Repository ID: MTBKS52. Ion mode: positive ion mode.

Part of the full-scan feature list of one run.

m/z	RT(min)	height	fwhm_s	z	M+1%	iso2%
143.956	0.08	2.0e1	6	-	-	-
117.930	0.09	1.8e1	8	-	-	-
143.959	0.17	2.5e1	5	-	-	-
130.964	0.19	4.3e1	17	-	-	-
145.927	0.19	3.1e1	10	-	-	-
117.933	0.23	1.8e1	4	-	-	-
158.958	0.27	7.9e1	31	-	-	-
117.931	0.30	2.0e1	4	-	-	-
186.953	0.33	2.5e1	9	-	-	-
113.958	0.35	4.1e1	7	-	-	-
143.957	0.35	2.0e1	6	-	-	-
128.948	0.36	3.8e1	20	-	-	-
186.955	0.36	2.8e1	7	-	-	-
186.951	0.43	1.9e1	4	-	-	-
145.927	0.44	3.4e1	12	-	-	-
117.932	0.45	2.1e1	17	-	-	-
113.962	0.53	4.5e1	13	-	-	-
130.962	0.57	4.0e1	9	-	-	-
186.951	0.57	2.7e1	7	-	-	-
117.936	0.67	2.1e1	6	-	-	-
146.163	0.68	5.7e1	4	-	-	-
452.887	0.70	7.2e1	4	-	-	-
301.890	0.70	4.5e1	3	-	-	-
113.009	0.70	2.3e1	4	-	-	-
556.847	0.71	8.1e1	3	-	-	-
611.867	0.71	7.4e1	3	-	-	-
386.908	0.71	7.0e1	4	-	-	-
496.897	0.71	7.0e1	4	-	-	-
615.847	0.71	5.6e1	4	-	-	-
870.806	0.71	5.3e1	4	-	-	-
900.776	0.71	4.9e1	4	-	-	-
784.804	0.71	4.9e1	4	-	-	-
752.839	0.71	4.6e1	4	-	-	-
298.936	0.71	4.6e1	3	-	-	-
110.677	0.71	4.5e1	3	-	-	-
728.826	0.71	4.3e1	3	-	-	-
787.781	0.71	3.7e1	3	-	-	-
500.878	0.71	3.7e1	4	-	-	-
568.834	0.71	3.4e1	4	-	-	-
815.759	0.71	3.4e1	3	-	-	-
725.851	0.71	3.3e1	4	-	-	-
110.259	0.71	3.3e1	4	-	-	-
512.797	0.71	3.2e1	3	-	-	-
132.996	0.71	3.0e1	4	-	-	-
330.843	0.71	3.0e1	4	-	-	-
110.542	0.71	2.7e1	3	-	-	-
760.797	0.71	2.4e1	3	-	-	-
969.773	0.71	2.0e1	3	-	-	-
828.321	0.71	1.6e1	4	-	-	-
450.887	0.72	7.9e1	4	-	-	-
528.878	0.72	7.5e1	3	-	-	-
756.826	0.72	7.1e1	3	-	-	-
498.890	0.72	6.7e1	3	-	-	-
442.869	0.72	6.6e1	3	-	-	-
757.818	0.72	6.5e1	2	-	-	-
584.877	0.72	6.1e1	4	-	-	-
451.893	0.72	5.5e1	4	-	-	-
869.797	0.72	5.5e1	4	-	-	-
100.022	0.72	5.4e1	4	-	-	-
110.313	0.72	5.2e1	4	-	-	-
585.866	0.72	4.5e1	3	-	-	-
115.987	0.72	3.7e1	4	-	-	-
683.803	0.72	3.6e1	3	-	-	-
117.946	0.72	3.1e1	4	-	-	-
941.768	0.72	3.0e1	3	2	57	-
637.796	0.72	2.7e1	4	-	-	-
514.796	0.72	1.7e1	4	-	-	-
156.009	0.72	1.7e1	4	-	-	-
857.762	0.72	1.6e1	3	-	-	-
785.785	0.73	6.1e1	3	-	-	-
783.791	0.73	4.9e1	4	-	-	-
446.824	0.73	3.8e1	4	-	-	-
484.832	0.73	3.4e1	4	-	-	-
617.837	0.73	3.1e1	3	-	-	-
354.925	0.73	2.9e1	2	-	-	-
369.869	0.73	2.8e1	4	-	-	-
697.840	0.73	2.7e1	3	-	-	-
116.986	0.73	2.6e1	4	-	-	-
799.788	0.73	2.4e1	3	-	-	-
570.838	0.73	2.1e1	4	-	-	-
329.886	0.73	2.1e1	4	-	-	-
482.843	0.74	3.9e1	3	-	-	-
123.040	0.74	3.3e1	5	-	-	-
105.003	0.74	2.7e1	4	-	-	-
336.916	0.74	2.6e1	3	-	-	-
314.943	0.74	1.6e1	4	-	-	-
207.884	0.79	6.9e1	2	-	-	-
484.694	0.85	8.2e1	3	-	-	-
397.852	0.85	6.2e1	3	-	-	-
187.025	0.85	4.8e1	2	-	-	-
305.130	0.85	5.8e1	6	-	-	-
149.060	0.86	5.3e1	7	-	-	-
120.065	0.86	4.5e1	8	-	-	-
427.085	0.91	3.9e1	3	-	-	-
134.043	0.92	7.5e1	11	-	-	-
432.166	0.92	7.0e1	4	-	-	-
306.129	0.92	4.1e1	3	-	-	-
115.037	0.92	3.7e1	5	-	-	-
492.165	0.92	3.0e1	2	-	-	-
322.076	0.93	7.7e1	3	-	-	-
217.123	0.93	7.7e1	2	-	-	-
163.054	0.93	7.3e1	3	-	-	-
134.040	0.93	7.2e1	4	-	-	-
337.080	0.93	6.6e1	3	-	-	-
187.103	0.93	6.2e1	2	-	-	-
631.129	0.93	5.4e1	3	-	-	-
448.150	0.94	6.7e1	3	-	-	-
738.129	0.94	6.6e1	3	-	-	-
381.638	0.94	5.7e1	3	-	-	-
728.127	0.94	5.5e1	3	-	-	-
1545.336	0.94	5.3e1	4	-	-	-
805.169	0.94	4.8e1	4	-	-	-
381.531	0.94	4.6e1	3	-	-	-
382.716	0.94	3.1e1	5	-	-	-
381.773	0.94	3.0e1	5	-	-	-
106.045	0.94	2.9e1	3	-	-	-
585.094	0.96	7.2e1	4	-	-	-
799.110	0.96	5.9e1	5	-	-	-
518.986	0.96	5.4e1	6	-	-	-
264.011	0.96	8.0e1	6	-	-	-
169.010	0.96	5.4e1	3	-	-	-
227.013	0.96	4.5e1	4	-	-	-
143.030	0.96	2.7e1	4	-	-	-
265.008	0.97	7.6e1	7	-	-	-
743.010	0.98	3.3e1	3	-	-	-
182.078	0.99	2.4e1	4	-	-	-
899.040	0.99	2.3e1	6	-	-	-
105.105	0.99	1.7e1	4	-	-	-
210.938	1.00	4.6e1	5	-	-	-
222.938	1.00	4.2e1	6	-	-	-
212.839	1.01	4.4e1	5	-	-	-
174.884	1.01	4.4e1	9	-	-	-
654.920	1.01	1.7e1	6	-	-	-
537.073	1.01	1.4e1	5	-	-	-
1240.160	1.02	1.8e1	4	-	-	-
554.953	1.03	3.8e1	7	-	-	-
995.016	1.03	3.2e1	4	-	-	-
499.104	1.04	2.7e1	3	-	-	-
738.122	1.04	2.1e1	6	-	-	-
652.926	1.05	3.5e1	2	-	-	-
799.107	1.05	1.9e1	3	-	-	-
836.110	1.05	1.8e1	4	-	-	-
490.173	1.06	4.2e1	5	-	-	-
476.146	1.06	3.4e1	5	-	-	-
874.074	1.06	1.7e1	3	-	-	-
127.034	1.07	3.0e1	6	-	-	-
175.115	1.07	1.8e1	8	-	-	-
134.040	1.07	3.1e1	10	-	-	-
366.098	1.07	2.4e1	4	-	-	-
184.071	1.07	1.5e1	3	-	-	-
611.057	1.08	3.4e1	4	-	-	-
133.051	1.08	1.9e1	6	-	-	-
707.188	1.08	1.7e1	4	-	-	-
268.941	1.09	4.2e1	6	-	-	-
499.100	1.11	1.9e1	4	-	-	-
230.986	1.12	6.5e1	8	-	-	-
611.050	1.12	3.5e1	6	-	-	-
215.011	1.12	2.5e1	6	-	-	-
247.040	1.14	4.6e1	5	-	-	-
265.009	1.14	3.2e1	8	-	-	-
589.048	1.14	2.2e1	6	-	-	-
105.107	1.14	1.7e1	8	-	-	-
304.147	1.14	1.6e1	8	-	-	-
379.951	1.15	1.5e1	4	-	-	-
157.005	1.16	3.1e1	5	-	-	-
139.002	1.16	3.1e1	7	-	-	-
165.053	1.17	3.6e1	7	-	-	-
490.162	1.18	2.4e1	7	-	-	-
129.016	1.19	3.8e1	14	-	-	-
396.027	1.23	3.2e1	3	-	-	-
276.114	1.24	5.6e1	6	-	-	-
275.983	1.24	3.0e1	7	-	-	-
130.044	1.25	4.2e1	7	-	-	-
115.034	1.25	2.2e1	9	-	-	-
265.012	1.27	1.6e1	3	-	-	-
138.049	1.27	1.5e1	3	-	-	-
365.098	1.29	5.2e1	3	-	-	-
145.043	1.29	1.6e1	3	-	-	-
396.031	1.30	3.1e1	3	-	-	-
138.055	1.31	2.0e1	2	-	-	-
460.190	1.32	5.1e1	6	-	-	-
134.045	1.32	1.7e1	6	-	-	-
157.008	1.33	3.3e1	14	-	-	-
101.020	1.33	3.1e1	5	-	-	-
275.985	1.33	1.7e1	8	-	-	-
217.122	1.34	8.3e1	2	-	-	-
136.058	1.34	7.2e1	4	-	-	-
386.025	1.34	6.0e1	3	-	-	-
152.054	1.34	4.5e1	5	-	-	-
115.038	1.34	3.1e1	8	-	-	-
124.037	1.34	3.7e1	3	-	-	-
451.032	1.34	2.9e1	4	-	-	-
141.954	1.36	3.0e1	11	-	-	-
383.069	1.38	3.3e1	7	-	-	-
158.956	1.38	1.8e1	7	-	-	-
158.963	1.39	1.7e1	5	-	-	-
261.044	1.40	3.2e1	5	-	-	-
189.032	1.40	2.4e1	12	-	-	-
494.997	1.41	1.4e1	8	-	-	-
277.022	1.42	8.4e1	4	-	-	-
123.044	1.42	5.1e1	7	-	-	-
130.047	1.43	3.5e1	10	-	-	-
127.036	1.43	1.9e1	6	-	-	-
247.030	1.43	1.9e1	3	-	-	-
130.966	1.43	1.6e1	4	-	-	-
182.070	1.43	1.6e1	2	-	-	-
391.954	1.43	1.5e1	4	-	-	-
138.051	1.44	2.3e1	7	-	-	-
104.049	1.45	4.0e1	7	-	-	-
143.030	1.48	4.3e1	7	-	-	-
588.041	1.48	2.1e1	4	-	-	-
128.952	1.48	1.5e1	5	-	-	-
462.974	1.50	3.2e1	4	-	-	-
141.958	1.50	2.5e1	5	-	-	-
463.985	1.50	1.5e1	4	-	-	-
185.005	1.51	2.2e1	4	-	-	-
365.088	1.51	1.6e1	6	-	-	-
449.962	1.51	6.5e1	6	-	-	-
125.020	1.51	4.3e1	6	-	-	-
222.058	1.51	3.4e1	6	-	-	-
115.035	1.51	1.9e1	10	-	-	-
113.021	1.52	5.6e1	8	-	-	-
175.020	1.52	1.9e1	6	-	-	-
461.961	1.52	1.8e1	7	-	-	-
141.013	1.53	4.8e1	6	-	-	-
215.008	1.53	2.9e1	6	-	-	-
111.003	1.55	5.8e1	8	-	-	-
230.983	1.55	5.7e1	4	-	-	-
201.948	1.55	2.3e1	4	-	-	-
589.052	1.55	2.2e1	7	-	-	-
409.005	1.56	3.0e1	5	-	-	-
147.028	1.56	2.7e1	5	-	-	-
391.958	1.56	2.0e1	4	-	-	-
157.009	1.56	5.2e1	8	-	-	-
248.026	1.57	3.4e1	6	-	-	-
147.025	1.58	2.4e1	4	-	-	-
229.149	1.62	5.5e1	11	-	-	-
406.130	1.62	2.0e1	3	-	-	-
261.048	1.64	2.2e1	3	-	-	-
128.948	1.64	1.8e1	3	-	-	-
141.956	1.67	4.2e1	25	-	-	-
228.963	1.69	2.7e1	6	-	-	-
211.965	1.70	1.7e1	3	-	-	-
113.958	1.70	1.5e1	5	-	-	-
381.067	1.71	3.1e1	4	-	-	-
153.032	1.71	1.5e1	4	-	-	-
115.034	1.73	1.5e1	3	-	-	-
256.123	1.75	4.7e1	5	-	-	-
158.957	1.77	3.9e1	13	-	-	-
170.078	1.78	4.5e1	4	1	10	-
124.044	1.79	6.9e1	5	-	-	-
121.061	1.79	6.7e1	5	-	-	-
183.081	1.79	2.3e1	4	-	-	-
160.105	1.79	1.7e1	3	-	-	-
130.045	1.80	6.4e1	14	-	-	-
277.026	1.80	2.5e1	3	-	-	-
323.576	1.80	2.4e1	4	-	-	-
696.066	1.81	7.2e1	3	-	-	-
385.077	1.81	7.0e1	4	-	-	-
816.259	1.82	6.2e1	3	-	-	-
230.148	1.83	2.0e1	4	-	-	-
360.119	1.83	1.4e1	5	-	-	-
113.031	1.84	6.1e1	6	-	-	-
524.185	1.84	2.7e1	10	1	30	-
219.047	1.87	1.9e1	4	-	-	-
298.555	1.88	7.2e1	3	-	-	-
538.111	1.88	6.2e1	4	-	-	-
119.046	1.88	5.2e1	4	-	-	-
275.011	1.88	4.2e1	7	-	-	-
308.568	1.88	3.1e1	3	-	-	-
357.058	1.88	2.2e1	3	-	-	-
184.085	1.88	2.1e1	4	-	-	-
215.974	1.88	1.5e1	4	-	-	-
666.052	1.89	8.0e1	4	1	56	-
409.075	1.89	4.6e1	3	-	-	-
217.953	1.89	2.9e1	3	-	-	-
346.048	1.89	7.3e1	3	-	-	-
219.126	1.89	4.2e1	4	-	-	-
275.562	1.89	3.2e1	4	-	-	-
289.965	1.90	5.0e1	5	-	-	-
113.961	1.90	3.3e1	15	-	-	-
175.069	1.90	1.5e1	5	-	-	-
260.157	1.91	5.3e1	4	-	-	-
205.026	1.91	2.0e1	4	-	-	-
169.006	1.92	3.4e1	7	-	-	-
247.125	1.92	3.0e1	5	-	-	-
205.033	1.94	2.0e1	3	-	-	-
462.232	1.96	2.7e1	4	-	-	-
241.151	1.97	7.4e1	4	-	-	-
121.061	1.97	2.5e1	6	-	-	-
260.154	1.98	5.1e1	3	-	-	-
158.960	2.00	4.2e1	3	-	-	-
130.965	2.00	2.8e1	9	-	-	-
233.147	2.00	4.6e1	3	-	-	-
128.948	2.00	2.2e1	8	-	-	-
702.104	2.01	2.1e1	3	-	-	-
780.290	2.02	7.7e1	3	-	-	-
258.140	2.03	3.3e1	4	-	-	-
116.066	2.04	3.2e1	7	-	-	-
288.200	2.04	2.8e1	3	-	-	-
385.250	2.04	2.5e1	2	-	-	-
186.071	2.05	2.7e1	3	-	-	-
158.957	2.07	5.4e1	6	-	-	-
613.135	2.07	1.5e1	4	-	-	-
239.096	2.08	2.7e1	4	-	-	-
261.138	2.09	3.7e1	3	-	-	-
241.150	2.10	4.9e1	6	-	-	-
184.058	2.12	4.0e1	3	-	-	-
246.138	2.12	3.2e1	4	-	-	-
288.198	2.12	2.5e1	5	-	-	-
153.012	2.13	1.6e1	5	-	-	-
171.024	2.14	4.1e1	3	-	-	-
478.100	2.17	4.4e1	6	-	-	-
128.950	2.18	3.7e1	11	-	-	-
175.085	2.19	2.4e1	4	-	-	-
141.955	2.20	5.0e1	23	-	-	-
113.961	2.22	4.2e1	12	-	-	-
150.049	2.23	2.3e1	6	-	-	-
166.080	2.24	2.0e1	9	-	-	-
186.953	2.26	1.8e1	8	-	-	-
203.133	2.27	8.5e1	4	-	-	-
296.117	2.27	4.1e1	3	-	-	-
151.091	2.27	2.2e1	3	-	-	-
351.092	2.27	6.0e1	4	-	-	-
323.061	2.27	2.4e1	3	-	-	-
140.040	2.27	1.6e1	4	-	-	-
253.109	2.27	1.5e1	5	-	-	-
538.108	2.31	5.6e1	4	-	-	-
186.958	2.31	2.1e1	4	-	-	-
310.163	2.31	1.9e1	6	-	-	-
130.960	2.32	3.3e1	4	-	-	-
189.117	2.33	6.5e1	3	-	-	-
388.215	2.33	4.7e1	2	-	-	-
283.123	2.33	7.6e1	4	-	-	-
215.135	2.36	4.1e1	6	-	-	-
157.999	2.36	1.4e1	4	-	-	-
374.097	2.37	4.9e1	4	-	-	-
215.128	2.38	3.7e1	11	-	-	-
166.075	2.38	2.3e1	2	-	-	-
535.114	2.40	3.8e1	2	-	-	-
120.078	2.40	1.9e1	8	-	-	-
423.134	2.40	1.6e1	4	-	-	-
158.958	2.41	6.8e1	26	-	-	-
305.115	2.42	6.7e1	4	-	-	-
321.086	2.42	6.0e1	2	-	-	-
328.183	2.42	3.2e1	4	-	-	-
169.046	2.44	4.1e1	5	-	-	-
334.154	2.44	2.2e1	3	-	-	-
281.102	2.45	2.9e1	4	-	-	-
114.967	2.45	1.5e1	5	-	-	-
128.948	2.47	4.1e1	18	-	-	-
130.964	2.49	3.8e1	31	-	-	-
288.189	2.49	3.7e1	3	-	-	-
434.146	2.50	3.1e1	5	-	-	-
116.068	2.50	1.9e1	4	-	-	-
186.955	2.50	1.7e1	7	-	-	-
135.098	2.54	1.5e1	2	-	-	-
149.055	2.55	7.0e1	4	-	-	-
107.048	2.55	2.7e1	3	-	-	-
103.050	2.55	7.7e1	3	-	-	-
452.150	2.55	2.8e1	3	-	-	-
746.356	2.58	2.2e1	4	-	-	-
179.062	2.59	4.7e1	3	-	-	-
434.153	2.60	7.0e1	4	-	-	-
745.353	2.60	6.1e1	7	-	-	-
338.090	2.60	3.2e1	4	-	-	-
221.076	2.62	1.9e1	3	-	-	-
111.017	2.62	1.8e1	19	-	-	-
332.174	2.63	2.0e1	5	-	-	-
169.045	2.64	4.7e1	4	-	-	-
137.019	2.64	3.8e1	4	-	-	-
155.030	2.65	8.0e1	4	-	-	-
308.088	2.65	4.8e1	3	-	-	-
370.993	2.65	4.0e1	3	-	-	-
132.102	2.65	1.9e1	4	-	-	-
382.162	2.66	7.5e1	4	-	-	-
261.037	2.66	6.8e1	3	-	-	-
227.098	2.66	5.8e1	3	-	-	-
157.130	2.66	2.9e1	3	-	-	-
483.178	2.66	2.8e1	3	-	-	-
165.052	2.66	6.0e1	3	-	-	-
217.103	2.66	4.0e1	4	-	-	-
123.041	2.66	3.7e1	4	-	-	-
202.104	2.71	7.9e1	2	-	-	-
422.143	2.71	4.7e1	7	-	-	-
130.961	2.71	3.7e1	6	-	-	-
281.139	2.72	5.5e1	3	-	-	-
166.077	2.72	2.0e1	3	-	-	-
201.118	2.73	3.6e1	3	-	-	-
331.194	2.73	2.7e1	6	-	-	-
186.951	2.75	2.7e1	6	-	-	-
516.215	2.77	3.9e1	7	-	-	-
158.957	2.77	7.6e1	19	-	-	-
158.079	2.77	4.1e1	8	-	-	-
246.140	2.77	3.7e1	3	-	-	-
128.946	2.77	3.6e1	3	-	-	-
141.955	2.77	3.4e1	24	-	-	-
112.070	2.77	1.9e1	5	-	-	-
159.023	2.78	5.0e1	4	-	-	-
157.130	2.78	2.5e1	4	-	-	-
